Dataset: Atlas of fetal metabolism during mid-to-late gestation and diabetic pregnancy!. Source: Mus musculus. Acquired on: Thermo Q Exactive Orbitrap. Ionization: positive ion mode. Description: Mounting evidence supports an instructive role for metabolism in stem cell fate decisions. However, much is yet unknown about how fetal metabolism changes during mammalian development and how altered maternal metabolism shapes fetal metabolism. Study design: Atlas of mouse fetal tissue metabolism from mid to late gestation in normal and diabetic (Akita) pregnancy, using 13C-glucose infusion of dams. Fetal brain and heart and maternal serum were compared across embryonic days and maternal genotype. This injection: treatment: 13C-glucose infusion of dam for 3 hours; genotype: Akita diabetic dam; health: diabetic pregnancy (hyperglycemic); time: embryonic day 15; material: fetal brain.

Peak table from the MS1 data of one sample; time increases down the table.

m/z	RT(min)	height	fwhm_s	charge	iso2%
415.914	22.40	4.1e3	24	-	-
212.115	22.46	2.2e4	24	-	-
195.976	22.46	1.7e4	145	-	-
96.957	22.46	1.5e4	156	-	-
258.927	22.46	6.3e3	142	-	-
271.089	22.46	5.9e3	139	-	-
123.040	22.51	1.0e5	208	1	-
166.045	22.51	1.0e5	214	1	14
135.066	22.51	4.2e4	228	-	-
212.177	22.51	2.4e4	27	-	-
143.030	22.51	9.1e3	208	-	-
159.007	22.51	6.2e3	184	-	-
139.075	22.51	5.1e3	34	-	-
171.088	22.51	5.0e3	31	-	-
186.035	22.51	4.7e3	17	-	-
213.063	22.51	4.6e3	34	-	-
207.072	22.51	4.4e3	24	-	-
239.931	22.51	3.8e3	21	-	-
220.918	22.57	7.6e3	146	-	-
182.028	22.57	5.9e3	45	-	-
437.923	22.57	5.8e3	125	-	-
164.066	22.63	1.6e5	211	1	14
139.017	22.63	1.3e5	191	-	-
141.050	22.63	6.6e4	184	1	14
122.006	22.63	5.5e4	160	1	-
120.972	22.63	4.9e4	160	-	-
97.991	22.63	3.6e4	180	-	-
291.067	22.63	2.3e4	138	-	-
197.008	22.63	1.9e4	135	-	-
239.963	22.63	1.6e4	146	-	-
282.972	22.63	1.5e4	152	-	-
157.028	22.63	1.3e4	177	-	-
268.892	22.63	1.2e4	156	-	-
261.945	22.63	1.0e4	153	-	-
198.096	22.63	9.0e3	208	-	-
200.931	22.63	8.5e3	111	-	-
223.049	22.63	5.7e3	156	-	-
136.112	22.63	3.8e3	20	-	-
186.943	22.68	6.6e4	160	-	-
137.983	22.68	4.9e4	160	-	-
202.921	22.68	4.8e4	156	-	-
162.928	22.68	3.9e4	163	-	-
274.055	22.68	3.1e4	156	-	-
203.955	22.68	2.9e4	163	-	-
275.089	22.68	2.9e4	159	-	-
226.935	22.68	2.6e4	160	-	-
136.949	22.68	2.4e4	156	-	-
163.032	22.68	2.0e4	166	-	-
290.033	22.68	1.9e4	159	-	-
340.027	22.68	9.3e3	146	-	-
314.048	22.68	7.4e3	146	-	-
205.117	22.68	5.2e3	52	-	-
128.953	22.74	9.2e4	180	-	-
212.127	22.74	7.5e4	20	-	-
124.096	22.74	4.2e4	750	-	-
168.945	22.74	4.0e4	176	-	-
102.055	22.74	2.7e4	650	-	-
212.080	22.74	2.7e4	65	-	-
212.065	22.74	2.2e4	20	-	-
234.917	22.74	1.0e4	24	-	-
202.068	22.74	9.5e3	149	-	-
214.098	22.79	7.5e4	228	-	-
212.105	22.79	6.2e4	211	-	-
374.901	22.79	3.0e4	169	-	-
346.980	22.79	2.6e4	169	-	-
212.053	22.79	2.4e4	27	-	-
212.175	22.79	2.4e4	24	-	-
212.032	22.79	2.2e4	180	-	-
378.899	22.79	2.1e4	27	-	-
418.891	22.79	2.0e4	173	-	-
212.136	22.79	1.7e4	30	-	-
299.257	22.79	1.6e4	20	-	-
126.052	22.79	1.4e4	27	-	-
296.050	22.79	1.3e4	61	-	-
399.248	22.79	1.2e4	17	-	-
424.361	22.79	1.2e4	13	-	-
344.033	22.79	1.2e4	13	-	-
340.039	22.79	1.2e4	24	-	-
111.117	22.79	1.0e4	24	-	-
290.267	22.85	1.6e5	24	1	-
432.236	22.85	1.1e5	20	1	-
212.083	22.85	7.7e4	197	-	-
415.209	22.85	7.6e4	20	1	-
212.058	22.85	6.9e4	27	-	-
304.247	22.85	6.3e4	24	1	-
327.006	22.85	6.1e4	24	-	-
329.003	22.85	5.9e4	27	-	-
256.058	22.85	4.9e4	44	-	-
332.278	22.85	4.7e4	20	-	-
223.095	22.85	4.2e4	27	-	-
215.093	22.85	4.1e4	218	-	-
351.935	22.85	3.7e4	166	-	-
217.179	22.85	3.5e4	480	-	-
258.205	22.85	3.4e4	23	-	-
212.012	22.85	3.2e4	27	-	-
318.298	22.85	3.0e4	20	-	-
212.108	22.85	2.9e4	190	-	-
330.216	22.85	2.5e4	20	-	-
394.351	22.85	2.4e4	17	-	-
196.080	22.85	2.3e4	116	-	-
249.184	22.85	2.1e4	23	-	-
212.077	22.85	2.0e4	82	-	-
350.324	22.85	2.0e4	20	-	-
331.000	22.85	2.0e4	34	-	-
545.996	22.85	1.9e4	27	-	-
306.298	22.85	1.8e4	13	-	-
177.127	22.85	1.8e4	20	-	-
213.184	22.85	1.8e4	27	-	-
286.200	22.85	1.7e4	30	-	-
230.210	22.85	1.6e4	17	-	-
287.220	22.85	1.6e4	27	-	-
335.156	22.85	1.6e4	30	-	-
174.148	22.85	1.5e4	27	-	-
166.974	22.85	1.5e4	173	-	-
246.195	22.85	1.4e4	17	-	-
482.402	22.85	1.4e4	17	-	-
243.136	22.85	1.3e4	34	-	-
257.221	22.85	1.3e4	17	-	-
293.221	22.85	1.3e4	17	-	-
251.126	22.85	1.3e4	23	-	-
294.205	22.85	1.3e4	17	-	-
316.186	22.85	1.3e4	13	-	-
264.252	22.85	1.1e4	17	-	-
364.340	22.85	1.0e4	17	-	-
450.008	22.85	9.9e3	24	-	-
247.226	22.85	9.9e3	13	-	-
149.023	22.91	2.1e5	20	1	-
447.912	22.91	1.1e5	17	-	-
278.210	22.91	1.1e5	20	1	-
430.886	22.91	9.3e4	17	-	-
449.909	22.91	8.7e4	17	-	-
212.086	22.91	7.6e4	106	-	-
205.085	22.91	7.6e4	23	-	-
432.883	22.91	7.5e4	17	-	-
212.060	22.91	6.6e4	78	-	-
445.915	22.91	5.6e4	17	-	-
272.257	22.91	5.4e4	23	-	-
428.889	22.91	5.0e4	17	-	-
295.236	22.91	5.0e4	17	-	-
315.251	22.91	4.3e4	20	-	-
258.241	22.91	4.1e4	20	-	-
406.220	22.91	3.8e4	24	1	-
300.288	22.91	3.8e4	20	-	-
214.179	22.91	3.7e4	23	-	-
244.226	22.91	3.7e4	20	-	-
451.906	22.91	3.6e4	17	-	-
256.226	22.91	3.4e4	20	-	-
288.252	22.91	3.4e4	20	-	-
434.880	22.91	2.9e4	17	-	-
222.148	22.91	2.9e4	20	-	-
211.168	22.91	2.8e4	23	-	-
353.264	22.91	2.7e4	13	-	-
381.295	22.91	2.7e4	17	-	-
261.158	22.91	2.4e4	23	-	-
438.377	22.91	2.4e4	20	-	-
375.935	22.91	2.3e4	30	-	-
267.205	22.91	2.3e4	17	-	-
216.195	22.91	2.0e4	20	-	-
219.098	22.91	2.0e4	20	-	-
255.231	22.91	2.0e4	20	-	-
91.054	22.91	2.0e4	23	-	-
286.273	22.91	1.8e4	17	-	-
242.210	22.91	1.8e4	20	-	-
227.199	22.91	1.8e4	23	-	-
212.117	22.91	1.7e4	34	-	-
194.153	22.91	1.7e4	27	-	-
161.095	22.91	1.7e4	20	-	-
316.283	22.91	1.7e4	20	-	-
226.179	22.91	1.6e4	34	-	-
162.112	22.91	1.6e4	27	-	-
328.200	22.91	1.6e4	20	-	-
193.158	22.91	1.6e4	23	-	-
232.189	22.91	1.5e4	34	-	-
376.340	22.91	1.4e4	13	-	-
234.184	22.91	1.4e4	23	-	-
223.168	22.91	1.4e4	20	-	-
201.184	22.91	1.3e4	27	-	-
253.190	22.91	1.3e4	13	-	-
240.195	22.91	1.3e4	13	-	-
267.171	22.91	1.2e4	17	-	-
209.189	22.91	1.2e4	20	-	-
313.982	22.91	1.1e4	41	-	-
346.030	22.91	1.1e4	13	-	-
146.117	22.91	1.1e4	41	-	-
273.184	22.91	1.0e4	13	-	-
283.164	22.91	1.0e4	24	-	-
191.179	22.91	1.0e4	24	-	-
119.085	22.91	1.0e4	41	-	-
241.215	22.91	1.0e4	17	-	-
452.879	22.91	9.5e3	17	-	-
188.164	22.91	9.1e3	37	-	-
198.148	22.91	7.7e3	66	-	-
400.242	22.96	2.1e5	27	-	-
680.477	22.96	1.9e5	20	1	10
238.179	22.96	1.3e5	20	1	-
256.262	22.96	1.2e5	17	1	-
250.179	22.96	1.0e5	20	1	-
117.070	22.96	1.0e5	23	1	-
383.216	22.96	9.4e4	27	1	-
158.153	22.96	8.1e4	23	-	-
